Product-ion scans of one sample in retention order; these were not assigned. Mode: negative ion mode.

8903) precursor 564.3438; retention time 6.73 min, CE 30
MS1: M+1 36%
mass                  relative abundance
61.988                100
62.928                64
132.062               50
147.148               49
148.047               48
253.267               50
395.975               52

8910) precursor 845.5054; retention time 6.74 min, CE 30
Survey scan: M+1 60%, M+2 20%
mass                  relative abundance
295.229               100
296.233               50
482.719               26
678.449               29
733.186               29
771.533               59

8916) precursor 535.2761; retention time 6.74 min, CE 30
mass                  relative abundance
59.014                100
113.061               65
131.038               55
197.166               67
326.146               58

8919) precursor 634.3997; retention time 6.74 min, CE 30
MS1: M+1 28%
mass                  relative abundance
99.009                100
100.933               45
147.835               25
222.788               29
533.619               30

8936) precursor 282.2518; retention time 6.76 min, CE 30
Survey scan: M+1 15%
mass                  relative abundance
130.027               5
201.025               7
282.252               100

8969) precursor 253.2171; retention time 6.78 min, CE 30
mass                  relative abundance
171.103               17
209.155               63
253.216               100

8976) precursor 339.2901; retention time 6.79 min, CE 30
mass                  relative abundance
125.096               11
181.802               11
289.340               11
339.286               100

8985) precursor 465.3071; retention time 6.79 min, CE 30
mass                  relative abundance
59.014                100
61.988                42
197.126               36
284.976               41
317.343               37
410.695               37
460.701               33

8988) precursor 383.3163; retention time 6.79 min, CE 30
mass                  relative abundance
51.309                67
54.102                61
54.197                64
59.014                100
64.304                80
109.166               63
124.797               67
318.433               78

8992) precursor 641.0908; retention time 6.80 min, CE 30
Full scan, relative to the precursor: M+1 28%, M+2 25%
mass                  relative abundance
94.997                100
136.865               51
173.025               68
543.054               76

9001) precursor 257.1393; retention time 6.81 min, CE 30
mass                  relative abundance
57.034                40
87.009                52
93.120                25
97.067                22
137.060               25
153.092               52
257.141               100

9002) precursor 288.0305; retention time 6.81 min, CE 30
mass                  relative abundance
59.014                100
185.963               8
203.974               11
227.973               16
228.980               6

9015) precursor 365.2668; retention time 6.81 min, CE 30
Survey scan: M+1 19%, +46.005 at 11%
mass                  relative abundance
168.854               15
222.600               13
283.264               100

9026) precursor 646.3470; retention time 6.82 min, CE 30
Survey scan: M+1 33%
mass                  relative abundance
167.165               11
346.178               10
391.231               8
564.344               100

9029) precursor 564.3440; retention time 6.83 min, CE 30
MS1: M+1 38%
mass                  relative abundance
564.112               1
564.344               100
564.528               1
564.575               1

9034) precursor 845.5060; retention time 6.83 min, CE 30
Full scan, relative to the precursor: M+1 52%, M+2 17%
mass                  relative abundance
142.968               94
273.320               100
345.026               91
426.712               92
506.473               87
693.000               93

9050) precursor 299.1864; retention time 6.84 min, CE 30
mass                  relative abundance
59.014                56
217.004               100
299.189               65

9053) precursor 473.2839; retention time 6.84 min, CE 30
mass                  relative abundance
59.014                30
71.065                9
97.066                10
473.282               100

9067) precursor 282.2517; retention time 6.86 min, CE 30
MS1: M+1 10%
mass                  relative abundance
82.943                6
83.050                6
112.995               6
151.086               6
237.774               6
282.252               100

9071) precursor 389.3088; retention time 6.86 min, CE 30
mass                  relative abundance
51.722                6
53.070                7
59.014                100
87.009                10
96.266                6
128.519               6
321.403               6

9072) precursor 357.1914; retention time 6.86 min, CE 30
mass                  relative abundance
50.927                39
59.014                100
87.009                38
114.067               42
115.146               39
161.917               39
175.837               39
357.187               64

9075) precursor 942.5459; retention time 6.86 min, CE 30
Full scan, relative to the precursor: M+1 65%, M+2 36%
mass                  relative abundance
98.555                5
140.598               5
141.017               100
161.436               5
174.230               5
232.351               5
297.631               5
403.921               6

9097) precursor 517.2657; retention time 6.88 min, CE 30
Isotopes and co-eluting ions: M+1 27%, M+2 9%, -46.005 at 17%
mass                  relative abundance
59.014                7
159.085               100

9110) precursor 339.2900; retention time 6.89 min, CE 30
mass                  relative abundance
59.014                100
329.933               72

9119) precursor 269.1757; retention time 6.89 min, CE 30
mass                  relative abundance
80.955                54
269.179               100

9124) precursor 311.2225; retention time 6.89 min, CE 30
mass                  relative abundance
182.793               49
311.221               100

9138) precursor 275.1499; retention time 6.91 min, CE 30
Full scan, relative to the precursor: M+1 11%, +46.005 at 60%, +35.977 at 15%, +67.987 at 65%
mass                  relative abundance
59.014                100
87.008                53
143.071               62
176.156               31
275.152               100

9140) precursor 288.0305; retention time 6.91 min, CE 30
mass                  relative abundance
59.014                100
185.963               5
203.974               10
227.972               11

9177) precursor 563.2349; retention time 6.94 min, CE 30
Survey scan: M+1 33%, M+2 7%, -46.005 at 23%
mass                  relative abundance
74.448                7
95.938                7
188.985               7
503.214               100

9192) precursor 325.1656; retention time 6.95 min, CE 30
mass                  relative abundance
91.946                94
146.929               93
155.954               100

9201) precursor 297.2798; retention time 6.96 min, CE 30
mass                  relative abundance
194.834               3
297.281               100

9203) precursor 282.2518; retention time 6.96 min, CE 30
mass                  relative abundance
59.014                8
73.587                8
80.697                7
81.673                9
82.378                8
85.817                8
97.546                7
151.791               7
175.881               7
282.252               100

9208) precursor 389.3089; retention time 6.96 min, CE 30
mass                  relative abundance
53.316                7
59.014                100
122.667               6
140.155               5

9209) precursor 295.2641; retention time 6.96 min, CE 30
mass                  relative abundance
257.792               12
295.265               100

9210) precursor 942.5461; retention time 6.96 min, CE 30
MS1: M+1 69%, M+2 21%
mass                  relative abundance
141.017               100
208.849               4
233.877               4
274.006               4
320.198               4
442.492               5

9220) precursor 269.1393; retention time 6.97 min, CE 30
mass                  relative abundance
156.078               100

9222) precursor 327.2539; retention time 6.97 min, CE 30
mass                  relative abundance
52.375                37
59.014                62
64.511                32
94.651                30
112.492               31
125.359               29
138.679               32
327.256               100

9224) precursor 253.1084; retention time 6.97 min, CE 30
mass                  relative abundance
62.097                21
91.643                20
101.375               23
137.586               21
151.761               20
193.334               21
209.155               100
243.343               21

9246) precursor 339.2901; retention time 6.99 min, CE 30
mass                  relative abundance
55.007                9
71.908                10
281.111               10
325.751               10
339.286               100

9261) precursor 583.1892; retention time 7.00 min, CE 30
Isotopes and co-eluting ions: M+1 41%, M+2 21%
mass                  relative abundance
141.131               7
225.008               22
293.070               100
318.774               8
346.258               8
361.132               22

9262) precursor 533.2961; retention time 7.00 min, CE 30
mass                  relative abundance
59.014                73
97.066                100
126.128               58
388.935               66
464.365               61

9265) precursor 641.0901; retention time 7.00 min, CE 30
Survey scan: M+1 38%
mass                  relative abundance
94.997                100
128.945               45
140.919               43
229.227               44
340.694               37

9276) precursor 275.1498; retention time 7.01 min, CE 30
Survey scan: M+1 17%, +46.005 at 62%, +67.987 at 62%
mass                  relative abundance
57.035                30
59.014                63
73.030                24
81.996                20
87.009                34
88.030                23
99.045                30
104.072               21
111.930               20
180.825               21
205.908               22
275.146               100

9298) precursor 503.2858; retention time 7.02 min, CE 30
mass                  relative abundance
59.014                100
87.009                55
192.066               40
232.232               57

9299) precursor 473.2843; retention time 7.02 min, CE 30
mass                  relative abundance
59.014                30
87.009                11
177.827               6
380.029               9
473.282               100

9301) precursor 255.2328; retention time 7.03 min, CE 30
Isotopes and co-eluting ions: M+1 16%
mass                  relative abundance
87.009                1
173.046               1
255.233               100

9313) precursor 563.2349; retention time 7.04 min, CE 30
mass                  relative abundance
87.064                79
113.061               86
160.176               70
220.043               82
329.194               70
503.210               100

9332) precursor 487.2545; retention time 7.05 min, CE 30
mass                  relative abundance
59.014                100
74.343                38
87.009                55
96.362                37
134.603               33
142.216               37
266.923               46

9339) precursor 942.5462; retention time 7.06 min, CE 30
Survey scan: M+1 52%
mass                  relative abundance
141.017               100
301.219               5

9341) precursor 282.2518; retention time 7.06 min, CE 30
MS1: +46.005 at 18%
mass                  relative abundance
86.107                6
172.935               8
234.123               7
282.252               100

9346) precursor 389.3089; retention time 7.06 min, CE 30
mass                  relative abundance
58.313                7
59.014                100
143.072               5
251.350               6

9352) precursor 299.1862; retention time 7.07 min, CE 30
mass                  relative abundance
59.014                66
87.009                38
113.061               25
217.004               63
299.189               100

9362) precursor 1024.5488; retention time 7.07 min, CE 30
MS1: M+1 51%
mass                  relative abundance
141.017               100
357.879               6

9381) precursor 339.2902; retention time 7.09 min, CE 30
mass                  relative abundance
63.081                85
100.952               97
100.969               100
215.891               99

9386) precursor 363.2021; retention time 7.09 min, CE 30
mass                  relative abundance
59.014                100
68.948                30
92.884                31
93.002                31
113.061               44
127.041               31

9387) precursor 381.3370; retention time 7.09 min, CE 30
mass                  relative abundance
55.992                72
114.137               68
217.003               100

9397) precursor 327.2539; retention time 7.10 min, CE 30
mass                  relative abundance
59.014                65
139.075               21
154.863               21
327.256               100

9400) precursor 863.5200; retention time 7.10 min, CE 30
mass                  relative abundance
93.107                18
118.083               18
277.219               69
278.221               59
279.225               30
301.218               96
302.222               100
303.227               50

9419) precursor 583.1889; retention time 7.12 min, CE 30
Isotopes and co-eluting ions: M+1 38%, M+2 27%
mass                  relative abundance
132.002               9
225.008               28
293.070               100
320.901               7
361.134               19
471.094               8
475.368               8
478.511               7
510.905               7

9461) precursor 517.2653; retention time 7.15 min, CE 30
mass                  relative abundance
59.014                100
60.975                33
124.144               40
135.034               31
305.773               39

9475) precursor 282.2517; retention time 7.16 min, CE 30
mass                  relative abundance
50.569                7
51.738                7
52.979                7
53.398                7
79.627                7
111.800               7
172.724               7
201.560               8
282.252               100

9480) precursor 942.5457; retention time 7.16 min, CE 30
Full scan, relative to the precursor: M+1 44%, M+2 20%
mass                  relative abundance
141.017               100
374.004               12
613.765               13

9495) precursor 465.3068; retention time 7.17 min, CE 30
mass                  relative abundance
59.014                100
61.988                45
79.959                24
180.010               24

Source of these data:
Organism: Caenorhabditis elegans
Instrument: Thermo Orbitrap ID-X Tribrid
Run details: time: day 1 adult; method: negative mode lipidomics, C18; medium: NGM plates with OP50, 51 mM NaCl; material: whole worms (day 1 adults); genotype: osm-8(dr170) mutant; sample source: C.Elegans tissue
Study: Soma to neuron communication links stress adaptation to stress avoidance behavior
